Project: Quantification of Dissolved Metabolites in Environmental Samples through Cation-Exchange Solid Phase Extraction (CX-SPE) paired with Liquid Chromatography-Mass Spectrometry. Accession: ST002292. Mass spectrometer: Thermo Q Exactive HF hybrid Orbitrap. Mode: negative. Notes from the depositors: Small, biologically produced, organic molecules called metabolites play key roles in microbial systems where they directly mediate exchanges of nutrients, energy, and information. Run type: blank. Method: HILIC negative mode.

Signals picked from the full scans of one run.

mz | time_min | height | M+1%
108.019 | 11.03 | 2.2e5 | -
111.055 | 11.03 | 2.1e5 | -
93.008 | 11.03 | 2.1e5 | -
149.046 | 11.03 | 2.0e5 | -
138.019 | 11.03 | 1.9e5 | -
177.078 | 11.03 | 1.9e5 | -
198.078 | 11.03 | 1.8e5 | -
172.062 | 11.03 | 1.8e5 | -
116.024 | 11.03 | 1.7e5 | -
96.056 | 11.03 | 1.7e5 | -
160.051 | 11.03 | 1.3e5 | -
119.024 | 11.03 | 1.3e5 | -
134.072 | 11.03 | 1.2e5 | -
67.029 | 11.03 | 1.2e5 | -
69.008 | 11.03 | 1.1e5 | -
135.056 | 11.03 | 1.1e5 | -
210.079 | 11.03 | 1.1e5 | -
183.067 | 11.03 | 1.1e5 | -
164.046 | 11.03 | 1.1e5 | -
225.090 | 11.03 | 9.7e4 | -
160.062 | 11.03 | 9.5e4 | -
94.004 | 11.03 | 9.1e4 | -
161.083 | 11.03 | 9.0e4 | -
76.003 | 11.03 | 8.5e4 | -
162.078 | 11.03 | 8.3e4 | -
104.024 | 11.03 | 8.3e4 | -
156.056 | 11.03 | 8.1e4 | -
139.051 | 11.03 | 8.1e4 | -
191.094 | 11.03 | 7.9e4 | -
158.047 | 11.03 | 7.8e4 | -
164.082 | 11.03 | 7.7e4 | -
99.044 | 11.03 | 7.6e4 | -
174.067 | 11.03 | 7.3e4 | -
120.019 | 11.03 | 7.2e4 | -
140.046 | 11.03 | 7.1e4 | -
178.062 | 11.03 | 7.1e4 | -
188.057 | 11.03 | 7.1e4 | -
174.078 | 11.03 | 7.0e4 | -
169.052 | 11.03 | 6.8e4 | -
117.020 | 11.03 | 6.4e4 | -
150.030 | 11.03 | 6.4e4 | -
205.073 | 11.03 | 6.3e4 | -
196.064 | 11.03 | 6.0e4 | -
211.074 | 11.03 | 5.6e4 | -
226.074 | 11.03 | 5.5e4 | -
183.004 | 11.03 | 5.3e4 | -
170.046 | 11.03 | 5.1e4 | -
151.051 | 11.03 | 5.0e4 | -
155.036 | 11.03 | 4.9e4 | -
79.029 | 11.03 | 4.8e4 | -
197.083 | 11.03 | 4.5e4 | -
187.082 | 11.03 | 4.5e4 | -
148.062 | 11.03 | 4.3e4 | -
187.074 | 11.03 | 4.3e4 | -
255.101 | 11.03 | 4.2e4 | -
115.014 | 11.03 | 4.2e4 | -
364.890 | 11.03 | 4.2e4 | -
110.035 | 11.05 | 3.3e5 | -
175.062 | 11.05 | 2.6e5 | 12
124.051 | 11.05 | 2.5e5 | -
138.067 | 11.05 | 2.1e5 | -
97.040 | 11.05 | 1.8e5 | -
121.040 | 11.05 | 1.7e5 | -
125.035 | 11.05 | 1.7e5 | -
135.067 | 11.05 | 1.2e5 | -
133.059 | 11.05 | 9.1e4 | -
84.019 | 11.05 | 8.8e4 | -
191.057 | 11.05 | 8.6e4 | -
76.987 | 11.05 | 8.2e4 | -
135.030 | 11.05 | 7.6e4 | -
204.089 | 11.05 | 7.1e4 | -
138.030 | 11.05 | 6.9e4 | -
230.105 | 11.05 | 6.6e4 | -
176.083 | 11.05 | 5.5e4 | -
84.044 | 11.05 | 4.9e4 | -
172.071 | 11.05 | 4.7e4 | -
143.034 | 11.07 | 2.0e5 | -
382.991 | 11.10 | 1.6e5 | -
137.046 | 11.12 | 4.8e4 | -
164.065 | 11.12 | 4.5e4 | -
191.989 | 11.13 | 2.7e5 | 24
377.984 | 11.13 | 7.9e4 | -
127.039 | 11.13 | 4.6e4 | -
196.025 | 11.13 | 4.4e4 | -
145.983 | 11.15 | 6.3e4 | -
194.906 | 11.18 | 3.1e5 | -
114.935 | 11.18 | 1.1e5 | -
117.928 | 11.18 | 6.0e4 | -
94.996 | 11.18 | 5.5e4 | -
212.132 | 11.20 | 5.0e4 | -
193.014 | 11.22 | 5.4e4 | -
234.922 | 11.23 | 9.3e4 | -
184.028 | 11.23 | 7.9e4 | -
292.892 | 11.25 | 1.3e5 | -
158.035 | 11.25 | 4.6e4 | -
199.007 | 11.26 | 1.2e5 | -
184.020 | 11.26 | 1.1e5 | -
310.903 | 11.28 | 1.3e5 | -
184.991 | 11.28 | 6.9e4 | -
94.962 | 11.28 | 5.3e4 | -
114.506 | 11.28 | 5.0e4 | -
212.018 | 11.28 | 4.6e4 | -
109.051 | 11.28 | 4.5e4 | -
78.966 | 11.31 | 2.1e5 | -
233.925 | 11.33 | 1.4e5 | -
211.003 | 11.33 | 4.4e4 | -
61.027 | 11.35 | 5.0e4 | -
203.489 | 11.36 | 1.8e5 | 28
272.884 | 11.36 | 5.7e4 | -
94.997 | 11.36 | 4.2e4 | -
61.017 | 11.38 | 1.3e5 | -
167.053 | 11.40 | 5.0e4 | -
134.894 | 11.41 | 5.5e4 | -
84.027 | 11.41 | 5.0e4 | -
94.029 | 11.43 | 1.4e5 | -
180.030 | 11.43 | 6.0e4 | -
61.027 | 11.43 | 5.0e4 | -
61.010 | 11.43 | 4.6e4 | -
122.975 | 11.43 | 4.3e4 | -
200.002 | 11.44 | 7.5e4 | -
195.906 | 11.44 | 5.3e4 | -
195.008 | 11.49 | 1.3e5 | -
168.996 | 11.53 | 5.3e4 | -
114.935 | 11.54 | 1.1e5 | -
373.024 | 11.54 | 1.1e5 | -
350.045 | 11.54 | 4.7e4 | -
108.019 | 11.56 | 1.8e5 | -
76.987 | 11.56 | 5.7e4 | -
135.030 | 11.56 | 4.5e4 | -
145.986 | 11.57 | 2.5e5 | -
211.007 | 11.57 | 1.9e5 | -
61.017 | 11.57 | 1.1e5 | -
84.019 | 11.57 | 7.9e4 | -
193.073 | 11.57 | 6.0e4 | -
232.084 | 11.57 | 4.5e4 | -
257.013 | 11.59 | 2.0e5 | 15
165.078 | 11.59 | 8.8e4 | -
212.016 | 11.59 | 5.6e4 | -
211.487 | 11.61 | 8.7e4 | -
128.002 | 11.62 | 5.6e4 | -
196.002 | 11.66 | 2.9e5 | 19
227.638 | 11.67 | 4.5e4 | -
148.062 | 11.69 | 4.4e4 | -
173.046 | 11.70 | 2.0e5 | -
267.073 | 11.70 | 7.3e4 | -
116.928 | 11.72 | 1.9e5 | -
212.131 | 11.72 | 5.1e4 | -
89.013 | 11.74 | 1.1e5 | -
114.935 | 11.74 | 1.0e5 | -
119.061 | 11.74 | 9.7e4 | -
94.963 | 11.75 | 4.8e4 | -
216.989 | 11.75 | 4.3e4 | -
245.013 | 11.77 | 6.0e4 | -
195.992 | 11.79 | 1.2e5 | -
104.034 | 11.79 | 6.8e4 | -
191.507 | 11.79 | 4.8e4 | -
194.940 | 11.83 | 1.8e5 | -
61.010 | 11.83 | 4.5e4 | -
61.017 | 11.85 | 1.1e5 | -
61.036 | 11.85 | 5.8e4 | -
114.935 | 11.87 | 1.0e5 | -
203.489 | 11.87 | 8.5e4 | -
61.004 | 11.87 | 5.6e4 | -
134.972 | 11.87 | 5.4e4 | -
406.869 | 11.87 | 4.3e4 | -
341.110 | 11.90 | 1.0e5 | -
182.009 | 11.91 | 5.4e4 | -
195.906 | 11.93 | 4.9e4 | -
166.018 | 11.95 | 6.8e4 | -
256.915 | 11.95 | 6.6e4 | -
146.045 | 11.95 | 6.6e4 | -
94.963 | 11.95 | 5.4e4 | -
156.944 | 11.97 | 1.6e5 | -
135.030 | 11.97 | 6.6e4 | -
79.029 | 11.97 | 5.8e4 | -
109.051 | 11.97 | 5.6e4 | -
207.089 | 11.97 | 5.2e4 | -
191.999 | 11.97 | 4.4e4 | -
119.946 | 11.98 | 7.8e4 | -
267.073 | 11.98 | 5.8e4 | -
61.017 | 12.00 | 8.7e4 | -
300.905 | 12.00 | 7.7e4 | -
94.997 | 12.00 | 4.7e4 | -
141.066 | 12.00 | 4.3e4 | -
212.134 | 12.00 | 4.2e4 | -
195.030 | 12.02 | 6.8e4 | -
272.884 | 12.05 | 6.2e4 | -
134.894 | 12.05 | 4.3e4 | -
78.958 | 12.08 | 6.2e4 | -
212.018 | 12.08 | 5.1e4 | -
234.008 | 12.08 | 4.8e4 | -
110.984 | 12.08 | 4.8e4 | -
125.899 | 12.10 | 9.5e4 | -
122.967 | 12.12 | 3.4e5 | -
76.987 | 12.12 | 5.7e4 | -
137.046 | 12.12 | 4.9e4 | -
245.013 | 12.12 | 4.7e4 | -
322.887 | 12.15 | 9.1e4 | -
120.994 | 12.16 | 5.8e4 | -
61.005 | 12.16 | 4.4e4 | -
